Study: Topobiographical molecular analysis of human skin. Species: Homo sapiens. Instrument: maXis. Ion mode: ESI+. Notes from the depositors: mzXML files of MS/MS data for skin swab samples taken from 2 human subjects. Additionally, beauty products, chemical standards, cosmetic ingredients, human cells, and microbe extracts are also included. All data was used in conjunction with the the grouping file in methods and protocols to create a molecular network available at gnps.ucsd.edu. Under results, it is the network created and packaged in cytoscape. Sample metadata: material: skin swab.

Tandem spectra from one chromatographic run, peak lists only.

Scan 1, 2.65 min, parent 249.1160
[249.113,999]
[231.102,114]
[159.082,102]
[115.054,79]
[189.088,75]
[187.075,73]
[188.078,72]
[129.069,65]
[117.069,63]
[128.063,61]
[131.084,51]
[155.062,47]
[204.078,47]
[116.062,46]
[131.048,42]
[234.087,36]
[142.078,34]
[161.059,33]

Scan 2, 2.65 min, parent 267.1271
[249.113,999]
[250.114,250]
[128.061,139]
[115.053,119]
[265.139,103]
[187.075,96]
[219.102,93]
[129.069,79]
[205.089,77]
[116.062,57]
[231.101,54]
[131.086,48]
[141.069,42]
[159.081,42]
[161.063,42]

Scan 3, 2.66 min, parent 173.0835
[173.080,999]
[111.045,515]
[155.071,365]
[101.062,246]
[130.004,96]
[113.060,83]
[154.091,80]
[105.029,76]
[112.090,70]
[145.085,63]
[156.079,56]

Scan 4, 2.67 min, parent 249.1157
[204.076,999]
[187.077,762]
[231.104,711]
[215.121,643]
[141.075,525]
[128.070,491]
[175.076,457]
[115.054,423]
[145.065,423]
[109.065,406]
[113.096,406]
[183.125,406]
[193.085,406]
[174.065,389]
[199.101,389]
[222.117,389]
[125.057,373]
[137.102,373]

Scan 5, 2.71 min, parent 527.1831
[525.288,999]
[181.049,105]
[199.057,64]

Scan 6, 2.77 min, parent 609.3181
[609.309,999]
[607.235,168]
[365.129,114]
[295.152,95]
[307.152,86]
[365.100,86]
[447.188,86]
[293.072,79]
[325.189,79]
[140.053,76]
[545.332,76]
[465.097,73]
[326.011,70]
[359.070,70]
[379.055,70]
[585.130,70]
[143.121,67]
[284.149,67]

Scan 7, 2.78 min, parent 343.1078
[181.050,999]
[325.091,245]
[163.076,164]
[182.055,100]
[97.028,85]
[199.058,83]
[127.040,73]
[185.166,62]
[283.090,57]
[155.071,55]
[109.026,50]
[343.104,50]
[105.033,47]
[145.051,41]
[213.159,41]
[326.094,40]

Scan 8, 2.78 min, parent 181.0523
[181.050,999]
[153.057,181]
[123.006,149]
[179.106,137]
[165.089,74]
[138.030,71]
[97.991,68]
[157.990,68]
[179.146,68]
[110.034,65]
[121.104,65]
[135.116,62]
[161.051,62]
[108.018,59]
[125.059,56]
[165.003,56]
[171.070,42]

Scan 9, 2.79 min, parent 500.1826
[181.049,999]
[343.104,645]
[325.093,207]
[182.054,154]
[199.058,131]
[283.154,131]
[171.066,115]
[344.101,113]
[153.058,105]
[183.057,102]
[291.038,90]
[140.047,87]
[110.037,85]
[108.025,72]
[265.079,64]
[125.059,61]
[138.033,61]
[267.100,61]

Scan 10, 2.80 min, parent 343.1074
[181.049,999]
[325.090,370]
[163.074,215]
[199.059,146]
[182.055,140]
[105.033,116]
[326.091,95]
[140.046,91]
[123.007,83]
[213.163,83]
[155.067,77]
[97.025,73]
[341.195,67]
[305.139,63]
[125.061,59]
[101.024,53]
[183.109,51]
[109.026,49]

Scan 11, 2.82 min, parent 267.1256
[249.112,999]
[265.140,278]
[250.115,171]
[187.077,129]
[207.101,82]
[203.068,80]
[217.090,73]
[125.062,70]
[219.103,66]
[129.071,63]
[128.060,56]
[141.070,56]
[173.059,56]
[191.070,54]
[204.075,54]
[144.057,52]
[189.090,52]
[159.076,51]

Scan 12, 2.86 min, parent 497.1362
[181.050,999]
[325.091,281]
[153.057,240]
[343.104,202]
[199.062,183]
[344.107,164]
[267.156,139]
[337.105,133]
[326.091,111]
[182.055,98]
[347.110,98]
[333.168,92]
[454.240,89]
[227.116,79]
[337.175,76]
[110.036,73]
[129.023,73]
[166.091,73]

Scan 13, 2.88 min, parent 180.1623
[163.133,999]
[154.075,623]
[107.071,451]
[163.026,229]
[126.044,171]
[101.096,127]
[108.076,108]
[153.066,108]
[157.052,103]
[145.121,99]
[129.019,91]
[119.054,89]
[149.049,88]
[145.018,85]
[114.030,78]
[141.070,77]
[164.136,77]
[147.028,69]

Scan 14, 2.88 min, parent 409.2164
[247.084,999]
[265.094,375]
[167.058,161]
[175.064,157]
[363.208,116]
[149.047,93]
[111.014,89]
[129.022,89]
[266.102,89]
[131.039,80]
[185.112,80]
[113.027,76]
[147.031,68]
[193.075,63]
[219.089,63]
[407.195,59]
[253.076,57]
[151.045,55]

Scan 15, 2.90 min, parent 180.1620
[107.071,999]
[163.133,981]
[154.075,487]
[101.096,161]
[126.042,147]
[141.066,112]
[164.136,110]
[145.018,84]
[119.054,79]
[157.053,79]
[100.992,70]
[163.029,68]
[108.072,67]
[146.018,67]
[149.049,67]
[128.061,60]
[129.022,53]
[169.099,49]

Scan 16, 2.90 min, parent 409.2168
[247.084,999]
[265.095,264]
[129.022,184]
[131.038,164]
[363.205,161]
[175.063,156]
[248.088,120]
[185.114,114]
[113.028,103]
[147.036,100]
[157.052,100]
[237.104,97]
[267.103,83]
[266.093,78]
[249.157,72]
[364.204,72]
[226.126,70]
[149.047,67]

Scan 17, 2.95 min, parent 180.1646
[163.132,999]
[107.070,566]
[147.046,242]
[161.060,152]
[162.067,110]
[164.135,104]
[136.058,87]
[160.091,73]
[101.097,70]
[109.027,62]
[109.081,62]
[152.076,62]
[154.079,62]
[89.065,59]
[108.074,59]
[123.079,59]
[150.060,59]
[98.996,53]

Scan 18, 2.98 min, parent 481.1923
[137.060,999]
[297.112,585]
[421.163,302]
[285.110,299]
[433.168,279]
[138.067,195]
[222.068,179]
[479.258,175]
[224.080,167]
[122.036,159]
[211.073,155]
[327.127,155]
[422.167,155]
[298.118,147]
[321.124,147]
[423.166,147]
[265.083,143]
[401.144,139]

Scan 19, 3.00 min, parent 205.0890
[173.059,999]
[145.064,685]
[190.061,591]
[205.090,331]
[117.070,237]
[191.065,234]
[115.054,194]
[143.048,157]
[127.053,130]
[102.046,124]
[147.044,120]
[174.061,120]
[155.062,117]
[161.016,97]
[184.081,94]
[181.046,87]
[145.095,84]
[101.037,80]

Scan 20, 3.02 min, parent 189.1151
[125.096,999]
[171.102,517]
[189.114,381]
[97.101,158]
[143.108,149]
[107.087,132]
[126.099,92]
[159.116,83]
[108.093,75]
[173.101,64]
[153.090,63]
[93.085,50]
[118.039,48]
[137.092,46]
[98.107,44]
[117.066,44]
[99.081,42]
[116.964,42]

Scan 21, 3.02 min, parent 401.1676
[211.093,999]
[383.166,161]
[239.090,106]
[212.097,71]
[185.114,70]
[399.186,67]
[193.066,50]
[384.173,43]
[151.036,41]

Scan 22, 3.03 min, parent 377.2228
[189.112,999]
[171.101,748]
[125.096,168]
[172.105,148]
[107.084,104]
[97.103,87]
[190.117,83]
[375.198,81]
[93.070,65]
[179.070,51]
[121.039,44]
[203.090,44]
[149.064,42]
[208.102,42]
[183.101,41]

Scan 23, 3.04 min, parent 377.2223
[189.112,999]
[171.102,987]
[125.096,187]
[172.107,82]
[129.093,77]
[190.117,74]
[375.188,70]
[249.069,65]
[97.102,62]
[186.085,60]
[291.227,60]
[311.182,60]
[245.073,58]
[211.095,53]
[153.096,50]
[211.170,50]
[367.276,50]
[369.707,50]

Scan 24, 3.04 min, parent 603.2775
[415.165,999]
[227.059,482]
[245.068,386]
[416.167,348]
[209.047,274]
[263.079,204]
[229.065,102]
[554.315,89]
[143.121,86]
[317.119,83]
[356.107,83]
[155.034,80]
[431.135,77]
[522.561,77]
[191.071,73]
[267.051,73]
[365.129,73]
[456.978,73]

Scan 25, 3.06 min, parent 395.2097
[395.204,999]
[393.182,108]
[185.114,65]
[233.112,61]
[123.040,59]
[377.183,59]
[333.193,57]
[153.056,55]
[290.088,51]
[130.050,49]
[194.987,49]
[391.266,49]
[305.160,46]
[319.673,46]
[334.286,46]
[157.067,44]
[241.132,44]
[252.125,44]

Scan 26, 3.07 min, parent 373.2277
[211.169,999]
[193.158,467]
[212.172,267]
[109.101,187]
[175.148,187]
[135.114,182]
[194.161,119]
[121.096,106]
[151.114,93]
[125.093,80]
[213.180,80]
[143.090,78]
[268.104,70]
[348.171,70]
[214.121,65]
[243.106,62]
[149.060,60]
[167.067,60]

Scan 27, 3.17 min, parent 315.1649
[107.049,999]
[133.064,500]
[237.090,255]
[295.130,224]
[149.059,221]
[238.092,194]
[108.052,177]
[189.070,143]
[191.104,119]
[297.136,112]
[178.082,95]
[109.061,92]
[200.098,85]
[246.080,85]
[147.080,82]
[221.104,82]
[284.102,82]
[139.132,78]

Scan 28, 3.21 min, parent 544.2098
[181.049,999]
[343.102,375]
[337.105,293]
[185.083,213]
[344.107,150]
[153.056,109]
[182.053,104]
[325.092,104]
[335.171,104]
[283.085,102]
[233.079,100]
[199.060,93]
[498.501,89]
[125.055,79]
[133.085,75]
[140.052,66]
[440.137,66]
[206.110,64]

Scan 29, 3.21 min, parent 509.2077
[181.050,999]
[343.103,200]
[199.063,188]
[182.054,181]
[140.046,166]
[153.051,126]
[233.076,111]
[325.091,92]
[396.158,77]
[145.081,74]
[502.791,74]
[138.032,71]
[159.082,71]
[181.094,71]
[212.119,71]
[507.200,71]
[507.252,71]
[226.102,68]

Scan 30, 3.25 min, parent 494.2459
[151.039,999]
[295.082,256]
[169.047,217]
[313.090,210]
[185.079,181]
[279.138,142]
[125.060,140]
[297.148,140]
[153.056,137]
[154.062,106]
[315.162,104]
[238.095,88]
[479.823,78]
[315.125,75]
[154.037,70]
[237.090,62]
[285.111,62]
[115.064,60]

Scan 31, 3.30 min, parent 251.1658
[251.163,999]
[249.145,96]
[159.114,71]
[167.063,53]
[189.069,51]
[207.088,47]
[235.174,47]
[133.063,45]
[220.080,45]
[99.045,43]
[107.081,43]
[249.114,43]
[121.061,39]
[231.022,39]

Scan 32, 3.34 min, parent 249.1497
[249.148,999]
[232.088,138]
[115.059,100]
[214.074,96]
[150.051,90]
[128.067,79]
[227.089,79]
[241.102,79]
[237.118,76]
[183.041,72]
[219.090,69]
[231.052,69]
[190.069,65]
[193.121,65]
[247.089,65]
[160.050,59]
[202.085,59]
[230.049,59]

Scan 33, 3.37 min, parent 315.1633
[279.138,999]
[211.075,281]
[280.136,251]
[225.094,212]
[105.032,185]
[297.152,177]
[149.061,170]
[313.127,154]
[212.080,139]
[116.059,135]
[150.063,127]
[214.922,127]
[261.122,112]
[313.194,104]
[151.047,100]
[285.115,96]
[128.069,93]
[129.082,93]

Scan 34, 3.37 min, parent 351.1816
[349.198,999]
[103.075,828]
[293.134,700]
[147.103,642]
[337.217,457]
[235.092,443]
[211.153,385]
[98.980,357]
[236.099,357]
[277.055,357]
[129.132,343]
[250.112,328]
[293.201,328]
[205.090,314]
[119.087,300]
[173.049,300]
[275.133,300]
[208.102,285]

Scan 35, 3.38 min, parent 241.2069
[241.205,999]
[239.088,392]
[105.037,65]
[219.060,58]
[209.152,52]
[239.129,50]
[185.114,45]
[207.140,45]
[228.088,42]
[201.108,41]
[202.077,37]
[221.163,34]
[148.976,33]
[202.111,33]
[204.023,33]
[231.932,31]
[135.119,30]
[197.047,30]

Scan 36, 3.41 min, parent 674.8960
[674.887,999]
[672.914,388]
[672.407,345]
[666.878,340]
[666.368,239]
[663.888,223]
[393.218,213]
[147.047,202]
[331.159,202]
[437.246,202]
[667.367,165]
[489.167,154]
[365.156,149]
[561.100,138]
[183.063,133]
[243.116,133]
[558.193,133]
[664.402,133]

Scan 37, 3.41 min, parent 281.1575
[223.095,999]
[224.099,185]
[187.109,109]
[281.160,100]
[218.126,76]
[188.073,71]
[201.165,71]
[141.021,68]
[210.107,68]
[238.071,68]
[130.039,65]
[173.138,57]
[181.129,57]
[236.020,57]
[95.052,54]
[149.098,54]
[183.117,54]
[231.077,54]

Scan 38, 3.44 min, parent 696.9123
[694.421,999]
[694.924,793]
[685.893,470]
[688.383,470]
[686.393,371]
[688.885,371]
[221.134,347]
[133.086,297]
[481.255,272]
[337.105,264]
[482.262,256]
[694.692,239]
[331.117,223]
[349.196,215]
[634.259,215]
[637.352,215]
[687.417,215]
[483.882,206]

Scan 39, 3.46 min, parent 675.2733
[151.039,999]
[313.093,725]
[181.051,322]
[169.047,276]
[137.057,176]
[314.094,150]
[344.102,144]
[345.171,141]
[152.044,127]
[295.080,115]
[281.161,112]
[666.386,112]
[182.054,109]
[363.169,109]
[177.112,104]
[365.136,86]
[157.102,83]
[335.139,83]

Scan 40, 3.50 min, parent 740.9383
[739.314,999]
[738.452,933]
[729.933,699]
[400.026,633]
[730.927,600]
[738.955,566]
[696.249,550]
[133.084,533]
[695.238,500]
[135.114,466]
[149.059,466]
[183.114,466]
[733.929,466]
[190.963,433]
[536.307,416]
[642.175,416]
[737.407,416]
[177.115,400]

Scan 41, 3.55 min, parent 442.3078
[103.074,999]
[147.104,703]
[129.091,392]
[425.270,276]
[173.117,271]
[426.271,236]
[178.114,206]
[191.129,201]
[117.089,181]
[174.122,166]
[177.115,156]
[425.162,156]
[218.149,141]
[123.049,136]
[167.078,136]
[133.087,120]
[217.143,120]
[438.893,120]

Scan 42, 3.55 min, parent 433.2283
[307.170,999]
[107.049,406]
[361.181,347]
[349.183,273]
[131.048,260]
[308.174,225]
[108.052,87]
[158.073,83]
[173.096,83]
[309.177,83]
[131.080,81]
[145.064,79]
[147.081,76]
[189.128,76]
[379.191,74]
[171.080,72]
[187.109,72]
[380.200,70]

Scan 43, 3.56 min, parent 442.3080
[103.077,999]
[425.279,635]
[129.093,588]
[147.101,435]
[177.111,423]
[405.224,388]
[317.114,317]
[133.086,306]
[145.069,306]
[181.099,294]
[201.067,294]
[253.171,294]
[127.075,282]
[173.115,270]
[207.110,270]
[221.137,270]
[319.147,270]
[353.107,270]

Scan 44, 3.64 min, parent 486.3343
[486.328,999]
[147.103,259]
[103.076,189]
[191.129,123]
[173.116,117]
[484.263,113]
[133.089,104]
[470.308,91]
[177.127,79]
[129.090,76]
[285.108,72]
[192.138,69]
[205.041,69]
[233.172,69]
[358.241,69]
[117.095,66]
[148.105,66]
[221.132,66]

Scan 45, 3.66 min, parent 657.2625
[181.050,999]
[343.102,495]
[254.151,223]
[182.052,178]
[339.161,145]
[149.058,113]
[321.157,113]
[654.379,107]
[153.058,103]
[529.308,103]
[344.104,94]
[157.067,91]
[475.691,91]
[655.046,91]
[102.069,84]
[415.125,84]
[143.088,81]
[117.093,78]

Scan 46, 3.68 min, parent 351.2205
[349.197,999]
[247.084,225]
[290.037,203]
[349.160,203]
[203.087,195]
[227.015,188]
[264.125,180]
[195.101,173]
[271.059,173]
[124.043,158]
[151.031,158]
[179.088,158]
[239.142,158]
[317.215,158]
[326.161,158]
[335.174,158]
[141.001,150]
[184.065,150]

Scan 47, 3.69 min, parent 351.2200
[349.198,999]
[211.095,359]
[349.154,320]
[286.163,291]
[137.027,242]
[288.192,242]
[135.082,233]
[153.135,233]
[267.126,233]
[155.065,223]
[291.685,223]
[297.147,223]
[319.300,223]
[130.048,213]
[211.061,213]
[310.148,213]
[315.196,213]
[349.272,213]

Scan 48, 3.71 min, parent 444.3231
[427.290,999]
[131.107,948]
[147.101,745]
[265.161,474]
[227.133,440]
[225.115,406]
[239.084,406]
[381.120,406]
[153.069,389]
[133.086,372]
[167.068,372]
[191.130,372]
[398.211,372]
[173.099,356]
[177.090,356]
[184.097,356]
[251.126,356]
[304.075,356]

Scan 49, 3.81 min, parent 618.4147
[173.131,999]
[147.105,783]
[601.377,627]
[493.278,529]
[579.353,529]
[337.193,509]
[438.269,509]
[423.229,489]
[528.106,489]
[569.290,489]
[602.912,489]
[366.822,470]
[464.925,470]
[518.062,470]
[133.085,450]
[152.079,450]
[115.056,431]
[181.043,431]

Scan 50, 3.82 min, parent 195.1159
[105.034,999]
[195.115,144]
[123.045,131]
[177.091,121]
[106.038,90]

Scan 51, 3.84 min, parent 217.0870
[217.083,999]
[201.115,207]
[160.994,148]
[173.083,140]
[111.042,133]
[135.120,133]
[107.087,117]
[215.094,113]
[153.130,105]
[121.061,98]
[156.074,90]
[145.102,86]
[195.941,86]
[198.033,86]
[212.023,86]
[112.050,78]
[158.921,78]
[183.102,78]

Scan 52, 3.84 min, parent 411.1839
[217.084,999]
[218.085,119]
[223.084,87]
[269.033,58]
[123.045,52]
[305.063,51]

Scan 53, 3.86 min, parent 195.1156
[105.034,999]
[195.115,268]
[106.037,112]
[123.044,108]
[139.049,43]
[177.088,43]

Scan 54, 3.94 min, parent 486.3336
[486.326,999]
[147.103,431]
[103.075,248]
[191.132,150]
[254.169,104]
[271.163,104]
[366.221,98]
[104.082,88]
[467.058,88]
[469.558,88]
[287.089,85]
[209.064,82]
[100.112,78]
[113.028,78]
[386.722,78]
[177.116,75]
[483.260,75]
[165.065,72]

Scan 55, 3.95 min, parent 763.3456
[763.336,999]
[437.894,55]
[129.075,53]
[345.129,50]
[473.204,50]
[697.393,48]
[724.683,48]
[99.041,46]
[196.136,46]
[460.170,46]
[310.120,44]
[107.085,42]
[175.066,42]
[261.145,42]
[475.223,42]
[476.177,42]
[251.056,40]
[305.074,40]

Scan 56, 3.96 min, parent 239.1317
[163.076,999]
[105.034,414]
[164.079,110]
[106.037,59]

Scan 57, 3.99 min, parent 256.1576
[163.075,999]
[105.033,347]
[164.081,143]
[219.206,63]
[239.132,53]
[254.190,46]
[165.088,43]
[97.098,41]

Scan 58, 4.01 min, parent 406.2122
[389.182,999]
[390.185,310]
[391.188,135]
[404.264,112]
[155.072,98]
[396.182,77]
[151.112,69]
[345.101,69]
[389.130,69]
[236.078,63]
[269.147,63]
[331.189,63]
[345.162,63]
[383.071,63]
[392.189,63]
[252.116,60]
[217.099,57]
[275.199,57]

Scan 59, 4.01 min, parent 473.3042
[471.162,999]
[147.104,146]
[133.086,112]
[361.111,99]
[261.106,81]
[455.279,70]
[217.041,68]
[389.178,65]
[145.069,63]
[286.180,63]
[311.045,60]
[341.219,60]
[393.248,60]
[421.234,60]
[148.109,57]
[191.128,57]
[397.240,57]
[157.002,55]

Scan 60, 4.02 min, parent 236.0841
[236.081,999]
[163.076,154]
[105.035,52]
[155.071,50]
[145.016,31]
[141.025,30]
[217.110,25]
[111.043,24]
[120.995,24]
[181.043,23]
[163.027,22]
[123.015,21]
[159.066,21]
[223.073,18]
[214.086,16]
[173.084,14]
[219.153,14]
[192.056,12]

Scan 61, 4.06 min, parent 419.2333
[401.217,999]
[227.129,658]
[213.113,608]
[245.138,466]
[231.123,341]
[383.204,289]
[402.219,283]
[171.100,148]
[403.224,114]
[228.126,100]
[232.120,100]
[419.237,90]
[261.114,73]
[373.094,58]
[384.204,58]
[104.061,56]
[218.073,54]
[253.054,52]

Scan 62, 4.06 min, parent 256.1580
[163.075,999]
[105.034,410]
[117.089,192]
[239.126,121]
[164.078,60]

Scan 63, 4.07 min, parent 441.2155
[415.129,999]
[102.067,749]
[370.116,721]
[407.183,694]
[218.052,610]
[325.124,610]
[422.203,610]
[393.149,583]
[161.059,555]
[309.168,555]
[419.137,555]
[163.114,527]
[173.154,527]
[251.160,527]
[263.163,527]
[283.191,527]
[325.149,527]
[439.202,500]

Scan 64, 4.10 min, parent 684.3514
[684.345,999]
[155.070,838]
[649.311,786]
[433.205,682]
[173.080,516]
[111.044,507]
[217.107,440]
[323.164,350]
[650.312,322]
[261.131,308]
[667.318,303]
[605.266,246]
[434.209,227]
[561.253,204]
[389.176,199]
[451.211,189]
[668.318,180]
[353.230,156]

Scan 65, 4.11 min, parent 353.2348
[351.215,999]
[289.112,933]
[181.060,434]
[351.184,339]
[145.021,273]
[245.085,264]
[236.086,245]
[124.988,236]
[337.146,236]
[135.079,226]
[161.129,226]
[234.967,226]
[173.078,217]
[185.137,217]
[257.160,217]
[273.158,217]
[123.077,207]
[127.073,207]

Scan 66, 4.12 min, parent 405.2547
[387.238,999]
[369.226,319]
[245.139,309]
[388.238,238]
[217.143,199]
[227.127,151]
[189.111,112]
[370.229,106]
[143.107,102]
[125.102,97]
[171.101,68]
[403.230,68]
[293.216,62]
[97.098,60]
[203.927,56]
[325.078,54]
[120.041,52]
[91.051,50]

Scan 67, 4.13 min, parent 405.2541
[387.238,999]
[227.127,376]
[388.239,350]
[217.144,275]
[369.224,198]
[171.103,157]
[245.139,152]
[189.111,150]
[370.227,145]
[228.127,94]
[125.094,92]
[389.242,89]
[173.080,87]
[201.118,87]
[263.145,87]
[295.191,82]
[313.200,80]
[403.211,77]

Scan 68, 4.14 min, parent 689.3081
[689.303,999]
[335.192,103]
[460.503,97]
[687.677,85]
[417.063,79]
[665.169,76]
[367.840,73]
[543.242,73]
[601.619,73]
[141.074,70]
[291.166,70]
[352.219,70]
[177.092,67]
[156.072,64]
[282.108,64]
[377.183,64]
[635.607,64]
[237.096,61]

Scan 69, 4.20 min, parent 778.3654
[778.357,999]
[107.047,239]
[622.562,205]
[205.084,192]
[689.293,192]
[507.299,171]
[239.133,164]
[265.147,164]
[535.129,164]
[257.157,157]
[181.050,151]
[187.134,151]
[243.181,151]
[277.084,151]
[288.077,151]
[658.725,151]
[193.021,144]
[350.021,144]

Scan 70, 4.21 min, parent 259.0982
[259.095,999]
[129.071,59]
[257.252,57]
[144.999,53]
[150.985,51]
[110.975,47]
[143.995,47]
[257.211,47]
[117.089,45]
[153.130,45]
[164.084,45]
[227.166,45]
[240.047,43]
[165.996,41]
[97.102,39]
[134.108,39]
[139.074,39]
[147.114,39]

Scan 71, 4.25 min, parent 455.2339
[211.091,999]
[447.949,706]
[453.247,682]
[149.061,658]
[230.095,658]
[92.056,633]
[204.797,609]
[285.101,609]
[235.171,585]
[353.874,511]
[121.105,487]
[215.074,487]
[229.116,487]
[271.137,487]
[299.172,487]
[331.218,487]
[383.173,487]
[412.997,487]

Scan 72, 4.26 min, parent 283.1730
[107.049,999]
[189.128,168]
[108.050,128]
[283.169,122]
[133.066,55]
[227.164,50]
[147.080,48]
[185.108,48]
[263.031,48]
[135.082,46]
[190.134,46]
[217.988,46]
[117.091,44]
[201.182,44]
[247.247,44]
[97.102,42]
[113.963,42]
[133.104,42]

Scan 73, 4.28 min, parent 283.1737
[107.049,999]
[189.128,341]
[108.053,141]
[133.066,81]
[147.080,79]
[265.152,45]
[105.071,42]
[148.081,42]
[149.132,41]

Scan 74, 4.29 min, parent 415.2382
[415.234,999]
[227.129,279]
[171.100,186]
[397.232,186]
[181.054,138]
[189.111,124]
[228.130,107]
[227.194,83]
[111.080,79]
[125.094,79]
[143.112,79]
[179.048,79]
[119.050,76]
[151.071,76]
[115.056,72]
[122.036,72]
[279.237,72]
[301.167,72]
